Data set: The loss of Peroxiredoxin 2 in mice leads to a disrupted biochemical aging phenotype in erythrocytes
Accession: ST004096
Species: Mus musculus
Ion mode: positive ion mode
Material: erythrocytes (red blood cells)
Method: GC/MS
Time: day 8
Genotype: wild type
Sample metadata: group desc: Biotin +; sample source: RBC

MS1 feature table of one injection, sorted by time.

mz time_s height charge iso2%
282.0 198 1.4e5 - -
114.0 198 9.4e4 - -
54.1 198 8.0e4 - -
114.7 198 7.7e4 - -
176.2 198 6.2e4 - -
221.3 198 7.1e4 - -
204.1 199 1.6e5 - -
206.3 199 1.2e5 - -
88.1 199 7.3e4 - -
93.0 199 8.9e4 - -
131.4 199 8.5e4 - -
196.2 199 6.5e4 - -
115.8 199 6.0e4 - -
79.1 199 7.8e4 - -
78.2 200 1.2e5 - -
205.7 200 7.7e4 - -
209.2 200 1.1e5 - -
170.2 200 8.8e4 - -
282.2 200 7.8e4 - -
99.0 201 1.6e5 - -
104.1 201 1.4e5 - -
98.4 201 6.4e4 - -
113.3 202 1.1e5 - -
189.1 202 2.5e5 - -
133.0 202 2.3e5 - -
52.1 202 1.9e5 - -
67.0 202 1.3e5 - -
187.0 202 1.2e5 - -
132.2 202 1.1e5 - -
81.1 203 8.1e4 - -
281.1 203 2.6e5 - -
206.5 203 1.5e5 - -
99.2 204 2.6e5 - -
265.1 204 6.3e4 - -
140.3 204 6.4e4 - -
85.0 204 2.0e5 - -
84.1 204 1.7e5 - -
141.1 204 1.5e5 - -
98.1 204 1.0e5 - -
282.2 204 1.0e5 - -
